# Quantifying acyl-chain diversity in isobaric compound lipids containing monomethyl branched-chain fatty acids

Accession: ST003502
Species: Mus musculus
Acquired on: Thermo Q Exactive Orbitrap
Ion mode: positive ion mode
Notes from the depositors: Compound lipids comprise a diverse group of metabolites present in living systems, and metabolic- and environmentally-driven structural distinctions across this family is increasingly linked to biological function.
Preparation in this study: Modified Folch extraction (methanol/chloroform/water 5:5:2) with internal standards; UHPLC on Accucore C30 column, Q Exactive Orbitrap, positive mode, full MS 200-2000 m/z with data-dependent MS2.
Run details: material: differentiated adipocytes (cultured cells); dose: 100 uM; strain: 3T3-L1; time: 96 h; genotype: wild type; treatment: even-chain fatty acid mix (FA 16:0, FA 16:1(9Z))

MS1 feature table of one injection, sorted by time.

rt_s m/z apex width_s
161 793.050 5.6e5 7
161 442.301 5.3e5 9
161 591.663 5.2e5 3
161 595.166 5.1e5 4
161 646.955 5.1e5 11
161 617.935 5.1e5 7
161 549.052 5.1e5 4
161 628.436 5.0e5 4
161 989.676 4.9e5 5
161 837.077 4.8e5 10
161 617.180 4.8e5 4
161 616.928 4.7e5 6
161 835.908 4.6e5 5
161 493.352 4.6e5 10
161 1011.695 4.5e5 14
161 569.398 4.5e5 10
161 851.251 4.5e5 3
161 241.140 4.4e5 10
161 638.942 4.4e5 3
161 613.676 4.4e5 4
161 470.201 4.2e5 5
161 1041.211 4.2e5 3
161 960.662 4.2e5 11
161 860.592 4.2e5 7
161 870.266 4.0e5 3
161 500.341 3.9e5 10
161 584.407 3.9e5 7
161 498.232 3.8e5 7
161 627.937 3.8e5 5
161 605.923 3.6e5 7
161 576.904 3.6e5 10
161 642.946 3.3e5 3
161 661.206 3.1e5 3
162 685.142 1.5e6 6
162 748.520 1.4e6 10
162 670.467 1.3e6 7
162 602.425 1.3e6 12
162 636.444 1.2e6 7
162 738.512 1.2e6 6
162 753.187 1.0e6 6
162 595.420 9.5e5 8
162 617.097 9.2e5 6
162 894.615 8.7e5 7
162 697.488 8.6e5 8
162 770.535 7.9e5 6
162 544.386 7.7e5 10
162 967.663 6.7e5 6
162 720.003 6.2e5 6
162 821.899 6.1e5 5
162 568.399 5.9e5 6
162 675.976 5.7e5 11
162 1018.698 5.5e5 4
162 617.764 5.3e5 6
162 840.914 5.2e5 5
162 996.685 5.1e5 7
162 821.232 5.1e5 5
162 522.373 4.9e5 10
162 620.683 4.8e5 4
162 855.590 4.8e5 3
162 353.252 4.7e5 7
162 606.173 4.7e5 4
162 594.915 4.5e5 9
162 845.915 4.5e5 8
162 514.357 4.0e5 9
162 620.932 3.9e5 5
162 398.273 3.8e5 8
162 1047.719 3.7e5 10
162 584.160 3.7e5 8
162 392.232 3.2e5 8
162 704.493 1.7e6 15
162 689.814 1.6e6 7
162 573.406 1.5e6 9
162 821.568 1.4e6 7
162 651.120 1.2e6 6
162 621.769 1.1e6 8
162 587.747 8.7e5 7
162 757.859 8.4e5 7
162 872.603 8.2e5 7
162 472.347 8.2e5 10
162 772.535 8.1e5 8
162 923.637 8.0e5 7
162 791.882 7.1e5 6
162 251.185 6.9e5 8
162 806.892 6.8e5 6
162 974.671 6.8e5 6
162 553.724 6.7e5 8
162 945.650 6.4e5 6
162 822.071 6.3e5 7
162 326.232 6.2e5 7
162 285.166 5.1e5 9
162 1025.705 4.6e5 8
162 953.656 4.4e5 10
162 558.643 4.3e5 5
162 382.279 4.2e5 8
162 609.677 4.1e5 4
162 826.239 4.1e5 7
162 811.230 3.9e5 8
162 326.252 3.8e5 16
162 1098.751 3.1e5 3
162 519.701 3.0e5 4
163 777.542 1.9e6 8
163 655.791 1.6e6 7
163 709.161 1.5e6 8
163 675.139 1.3e6 8
163 723.837 1.3e6 7
163 806.561 1.2e6 15
163 850.589 1.1e6 10
163 607.094 1.0e6 8
163 901.624 9.3e5 8
163 624.440 8.9e5 10
163 573.071 8.8e5 6
163 309.226 8.6e5 9
163 952.657 8.5e5 7
163 777.206 7.7e5 4
163 749.023 6.3e5 8
163 1003.691 6.0e5 4
163 539.049 5.8e5 8
163 370.279 5.4e5 12
163 299.182 4.8e5 10
163 602.930 4.4e5 10
163 573.154 4.4e5 6
163 266.172 4.4e5 8
163 456.316 4.3e5 10
163 624.188 3.9e5 4
163 1077.240 3.3e5 4
163 500.360 3.0e5 14
164 641.116 1.5e6 7
164 694.486 1.2e6 8
164 367.268 1.2e6 10
164 728.508 1.1e6 9
164 879.610 1.0e6 10
164 592.418 1.0e6 9
164 743.184 8.7e5 8
164 799.556 8.5e5 9
164 726.509 8.3e5 10
164 930.644 7.1e5 8
164 981.679 6.6e5 8
164 796.554 4.8e5 6
164 845.586 4.0e5 3
164 1054.726 3.8e5 6
164 1032.712 3.7e5 6
164 830.911 2.5e5 3
165 226.180 2.3e6 10
165 329.192 1.9e6 10
165 660.466 1.6e6 18
165 626.441 1.2e6 9
165 679.811 1.2e6 8
165 611.766 1.1e6 9
165 713.833 1.1e6 9
165 828.577 1.0e6 8
165 558.397 9.4e5 11
165 762.866 8.7e5 8
165 653.462 8.4e5 13
165 778.044 7.0e5 10
165 543.720 6.2e5 12
165 587.664 3.7e5 6
165 612.769 3.3e5 3
165 389.250 3.2e5 7
165 1084.249 3.2e5 7
165 377.213 3.1e5 5
166 384.294 1.2e6 10
166 645.788 1.2e6 8
166 387.234 1.1e6 10
166 419.260 1.1e6 10
166 391.229 9.5e5 10
166 857.597 8.9e5 10
166 755.530 8.8e5 15
166 577.743 8.7e5 8
166 807.066 8.3e5 13
166 244.190 7.7e5 9
166 253.140 7.5e5 10
166 908.631 6.8e5 10
166 704.998 6.7e5 13
166 959.666 6.1e5 8
166 747.855 5.7e5 8
166 551.394 5.5e5 11
166 207.098 5.5e5 10
166 524.321 4.4e5 8
166 1010.700 4.3e5 9
166 450.357 3.5e5 30
166 413.211 3.4e5 7
166 447.291 3.4e5 10
166 591.168 3.2e5 4
166 524.708 2.9e5 10
166 572.399 2.9e5 9
166 1040.222 2.9e5 7
166 815.900 2.3e5 6
166 528.374 2.2e5 17
167 631.113 1.1e6 10
167 835.584 1.0e6 11
167 597.090 9.9e5 10
167 699.158 9.9e5 8
167 343.208 7.9e5 10
167 580.415 5.6e5 14
167 666.134 4.9e5 8
167 357.223 3.5e5 10
167 781.878 3.5e5 9
167 440.321 3.5e5 9
167 507.294 3.0e5 6
167 509.698 2.9e5 11
